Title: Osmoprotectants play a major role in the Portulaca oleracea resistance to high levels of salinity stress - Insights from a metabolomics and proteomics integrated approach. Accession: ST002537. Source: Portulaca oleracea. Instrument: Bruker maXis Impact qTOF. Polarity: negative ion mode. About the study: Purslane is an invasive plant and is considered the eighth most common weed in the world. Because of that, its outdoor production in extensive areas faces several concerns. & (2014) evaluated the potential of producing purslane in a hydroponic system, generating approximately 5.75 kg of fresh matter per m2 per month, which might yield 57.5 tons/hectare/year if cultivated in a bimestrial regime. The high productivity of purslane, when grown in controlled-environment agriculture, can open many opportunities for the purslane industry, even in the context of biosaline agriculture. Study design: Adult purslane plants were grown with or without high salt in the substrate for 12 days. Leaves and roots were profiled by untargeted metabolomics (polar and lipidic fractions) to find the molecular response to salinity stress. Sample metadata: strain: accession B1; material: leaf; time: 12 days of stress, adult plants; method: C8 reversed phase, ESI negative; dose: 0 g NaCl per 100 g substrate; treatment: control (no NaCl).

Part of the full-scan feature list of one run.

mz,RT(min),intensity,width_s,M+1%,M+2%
520.9,0.08,3.7e4,1,-,-
113.0,0.08,7.2e4,4,2,-
385.9,0.08,2.6e3,4,-,-
207.0,0.09,2.1e3,4,-,-
325.2,0.09,7.3e2,2,-,-
861.3,0.09,2.1e3,3,-,-
895.3,0.09,1.9e3,3,-,-
316.9,0.10,8.5e4,4,3,2
249.0,0.10,7.0e4,4,3,2
384.9,0.10,5.9e4,4,-,-
452.9,0.10,5.4e4,4,4,2
520.9,0.10,4.4e4,2,6,-
588.9,0.10,3.8e4,4,7,3
656.9,0.10,2.2e4,4,7,-
181.0,0.10,1.8e4,4,-,-
996.8,0.10,6.7e3,2,15,-
929.3,0.10,1.5e3,3,-,-
386.9,0.10,1.1e3,3,-,-
724.9,0.10,2.0e4,3,9,4
792.9,0.10,2.0e4,3,9,-
928.8,0.10,9.6e3,3,13,-
826.9,0.10,6.0e3,3,16,-
962.8,0.10,3.9e3,3,27,-
758.9,0.10,2.4e3,4,-,-
827.4,0.10,1.8e3,4,-,-
793.4,0.10,1.5e3,4,-,-
963.3,0.10,1.3e3,3,-,-
997.3,0.10,1.2e3,3,-,-
895.8,0.10,1.0e3,3,-,-
860.8,0.11,1.4e4,4,12,-
759.4,0.11,7.5e2,3,-,-
97.0,0.37,8.5e2,35,-,-
235.9,0.71,1.5e3,2,-,-
389.9,0.75,2.7e3,2,-,-
229.0,0.75,9.0e2,6,-,-
387.9,0.76,1.1e4,2,-,-
614.9,0.76,8.1e3,2,-,-
728.9,0.76,2.4e3,4,-,-
117.0,0.76,1.9e3,6,-,-
619.9,0.76,9.2e2,3,-,-
846.4,0.76,8.4e2,3,-,-
960.3,0.76,8.2e2,3,-,-
245.0,0.76,7.5e2,2,-,-
502.9,0.77,2.2e4,4,41,19
131.0,0.77,5.1e3,5,17,-
731.9,0.77,2.1e3,4,-,-
277.0,0.77,1.8e3,5,-,-
732.9,0.77,1.7e3,3,47,-
843.9,0.77,1.6e3,4,-,-
500.9,0.77,3.4e4,4,-,-
501.9,0.77,1.9e4,4,-,-
616.9,0.77,7.8e3,4,45,29
844.9,0.77,2.5e3,4,78,-
729.9,0.77,2.4e3,4,-,-
958.8,0.77,1.7e3,5,-,-
901.8,0.77,1.2e3,3,77,-
844.4,0.77,1.1e3,4,-,-
957.8,0.77,1.1e3,2,-,-
303.9,0.77,9.9e2,4,-,-
787.9,0.77,9.0e2,3,-,-
903.3,0.77,8.8e2,2,-,-
787.4,0.77,7.6e2,2,-,-
901.3,0.77,7.4e2,3,-,-
588.9,0.77,6.0e2,3,-,-
273.0,0.78,1.4e5,4,21,22
386.9,0.78,3.4e4,4,-,-
159.0,0.78,3.1e4,5,13,11
388.9,0.78,1.6e4,4,25,12
115.0,0.78,1.2e4,5,12,-
959.8,0.78,1.9e3,3,72,-
959.3,0.78,1.2e3,3,-,-
842.9,0.78,9.1e2,3,-,-
472.9,0.78,8.7e2,4,-,-
788.9,0.78,7.7e2,3,-,-
786.9,0.78,6.0e2,2,-,-
615.9,0.78,5.4e3,4,-,-
730.9,0.78,3.0e3,4,-,-
900.8,0.78,8.6e2,2,-,-
788.4,0.78,7.8e2,2,-,-
958.3,0.78,7.5e2,2,-,-
902.3,0.79,1.3e3,4,-,-
845.4,0.79,1.2e3,4,-,-
440.9,0.82,4.9e3,1,-,-
242.9,0.83,4.8e3,2,25,25
227.0,0.83,2.5e3,2,-,-
310.9,0.83,2.1e3,2,-,-
410.9,0.83,5.4e3,2,16,-
326.9,0.83,4.9e3,3,15,24
394.9,0.83,3.5e3,2,-,-
412.9,0.83,1.8e3,2,-,-
494.8,0.83,9.3e2,2,-,-
396.9,0.83,8.2e2,2,-,-
113.0,0.85,5.5e3,3,-,-
448.8,0.85,2.4e3,2,-,-
532.8,0.85,2.2e3,2,-,-
212.9,0.85,1.8e3,2,-,-
196.9,0.85,1.7e3,3,-,-
264.9,0.85,1.5e3,3,-,-
382.8,0.85,1.2e3,2,-,-
348.9,0.85,1.2e3,3,-,-
